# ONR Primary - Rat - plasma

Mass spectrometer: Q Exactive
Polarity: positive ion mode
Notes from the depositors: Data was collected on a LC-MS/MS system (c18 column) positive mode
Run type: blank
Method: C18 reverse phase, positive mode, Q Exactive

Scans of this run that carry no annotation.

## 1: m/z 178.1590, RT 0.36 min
# mass/charge,Rel. Int.
178.1588,100
155.9745,34
102.9483,14
131.9742,11
84.9378,6
140.9515,5
149.9846,5
114.9482,5
132.0805,4
132.9586,4
102.9239,3
118.9431,3
95.8609,3
122.0055,3
58.0659,3
98.9852,2

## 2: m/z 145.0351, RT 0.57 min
# mass/charge,Rel. Int.
122.0192,100
121.9661,26
84.9598,15
97.0075,10
62.9295,5
102.9702,4
126.9554,3

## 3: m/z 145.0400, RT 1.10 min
# mass/charge,Rel. Int.
122.0192,100
121.9661,24
84.9597,14
97.0075,11
102.9702,4
126.9555,4
62.9294,4

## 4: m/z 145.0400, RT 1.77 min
# mass/charge,Rel. Int.
122.0192,100
121.9661,21
84.9598,18
97.0076,9
62.9294,4
102.9703,4

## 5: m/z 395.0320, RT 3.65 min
# mass/charge,Rel. Int.
385.0488,100
367.0372,57
370.0247,9
355.0433,7
110.1375,5
57.9329,4

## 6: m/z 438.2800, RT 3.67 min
# mass/charge,Rel. Int.
438.2850,100
274.2163,40
329.7812,5
302.7017,5
424.0058,4
306.0375,4

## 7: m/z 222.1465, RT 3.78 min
# mass/charge,Rel. Int.
222.1470,100
84.9597,13
119.0488,11
199.9963,10
68.0184,6

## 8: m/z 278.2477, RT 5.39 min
# mass/charge,Rel. Int.
278.2476,100
80.9482,17
232.8775,4
203.2102,4
252.9662,3
261.1789,3
171.0045,3
158.9816,3
94.8881,3

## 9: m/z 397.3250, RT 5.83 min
# mass/charge,Rel. Int.
379.3135,100
397.3249,28
80.9478,11
373.2289,8
350.6789,7
163.8839,6
85.9232,6
64.9752,5

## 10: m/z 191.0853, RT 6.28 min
# mass/charge,Rel. Int.
191.0851,100
167.9509,25
105.9630,24
167.9769,12
149.0242,10
149.9403,6
121.1014,6
137.8788,6
57.9417,4

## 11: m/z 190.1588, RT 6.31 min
# mass/charge,Rel. Int.
190.1591,100
149.0232,24
105.9628,17
167.9510,17
167.9768,14
139.9823,4
81.0273,4
181.0733,4
145.1720,4
60.0695,3

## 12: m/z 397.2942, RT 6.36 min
# mass/charge,Rel. Int.
379.3138,100
380.3142,11
80.9482,9
185.8309,6
168.0728,6
105.0199,4
74.0935,4
51.9223,4

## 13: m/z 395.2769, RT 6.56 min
# mass/charge,Rel. Int.
395.2765,100
148.3712,5
98.3912,4
76.6299,4

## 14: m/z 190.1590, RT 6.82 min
# mass/charge,Rel. Int.
149.0234,100
190.1590,27
167.0552,16
150.0263,7
169.0344,6
105.9629,5
121.0283,5
149.0444,5
167.9507,4

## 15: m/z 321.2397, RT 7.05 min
# mass/charge,Rel. Int.
321.2395,100
274.8524,29
80.9478,5
256.8421,5
288.7403,5
172.8700,4
275.3335,4
121.0298,4
110.0540,4
71.8922,4
82.9449,4

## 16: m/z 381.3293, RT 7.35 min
# mass/charge,Rel. Int.
381.3295,100
145.0427,25
129.0479,18
365.2968,4
131.0270,4
80.9479,3
234.7727,3
317.0741,3
220.9060,3

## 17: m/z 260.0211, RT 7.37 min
# mass/charge,Rel. Int.
129.0181,100
237.0053,57
132.9582,18
144.9580,17
188.9846,8
185.0808,6
130.0217,5
68.9976,5
162.9683,4
72.9371,4
69.8845,4
75.0224,4

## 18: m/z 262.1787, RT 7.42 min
# mass/charge,Rel. Int.
262.1787,100
84.9599,14
58.0655,14
245.2254,9
111.9644,7

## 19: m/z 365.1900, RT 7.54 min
# mass/charge,Rel. Int.
301.1457,100
319.1566,91
299.1303,29
281.1197,24
279.1045,13
283.1350,11
337.1676,11
302.1481,8
72.9374,6
80.9476,5

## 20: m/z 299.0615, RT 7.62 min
# mass/charge,Rel. Int.
257.2668,100
299.0619,49
258.2698,17
256.2629,14
102.0916,4
166.1434,3
86.0710,3
83.0697,3

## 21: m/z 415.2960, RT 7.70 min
# mass/charge,Rel. Int.
376.3189,100
377.3212,49
378.3246,10
415.2987,4

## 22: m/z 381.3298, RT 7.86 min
# mass/charge,Rel. Int.
381.3297,100
145.0430,22
129.0479,17
363.3192,8
80.9482,7
131.0275,2
365.2987,2
347.6656,2
64.9779,2
175.0809,2

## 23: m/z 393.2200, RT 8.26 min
# mass/charge,Rel. Int.
329.1776,100
347.1887,46
309.1509,25
307.1352,18
327.1612,16
311.1671,15
80.9480,10
330.1780,5

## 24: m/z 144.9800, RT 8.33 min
# mass/charge,Rel. Int.
121.9661,100
62.9295,18
103.9555,11
144.9821,3

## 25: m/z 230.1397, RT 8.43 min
# mass/charge,Rel. Int.
230.1405,100
211.1257,14
144.9534,7

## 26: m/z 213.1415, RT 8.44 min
# mass/charge,Rel. Int.
149.9404,100
131.9298,40
213.1420,23
148.9436,12
90.9033,11
145.0428,9
148.9688,8
172.9565,8
167.9514,7
195.1316,5
129.0479,5
88.0757,4
130.9327,4

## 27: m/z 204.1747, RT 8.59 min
# mass/charge,Rel. Int.
113.9637,100
131.9742,51
204.1748,51
112.9669,10
154.9902,9
72.9373,9
90.9477,4
130.9775,4

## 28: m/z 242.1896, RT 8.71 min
# mass/charge,Rel. Int.
242.1910,100
184.8893,13
151.8372,3
160.1229,3
56.0463,2

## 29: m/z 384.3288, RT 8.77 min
# mass/charge,Rel. Int.
384.3294,100
80.9480,28
92.0524,6
74.9555,4
73.9110,4

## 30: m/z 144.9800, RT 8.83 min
# mass/charge,Rel. Int.
121.9661,100
62.9294,20
103.9556,13

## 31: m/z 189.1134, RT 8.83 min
# mass/charge,Rel. Int.
189.1146,100
149.0233,68
148.0869,20
148.0390,13
164.1530,11
64.9917,10

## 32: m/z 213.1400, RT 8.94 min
# mass/charge,Rel. Int.
149.9405,100
131.9299,38
213.1418,35
145.0427,12
90.9033,10
195.1314,7
129.0480,6
167.9505,6
148.9435,6
88.0758,6
172.9563,5
197.1106,4
130.9326,4

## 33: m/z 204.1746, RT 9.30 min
# mass/charge,Rel. Int.
113.9637,100
131.9742,48
204.1749,41
154.9903,4
72.9373,4

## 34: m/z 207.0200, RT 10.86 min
# mass/charge,Rel. Int.
115.9642,100
133.9748,41
184.0015,14
165.9914,4

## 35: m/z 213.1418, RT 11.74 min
# mass/charge,Rel. Int.
213.1419,100
149.9405,72
145.0428,44
129.0479,30
131.9299,27
195.1310,20
197.1102,10
179.0998,10
90.9032,7
167.9509,5
131.0272,5
147.0220,5
172.9566,4
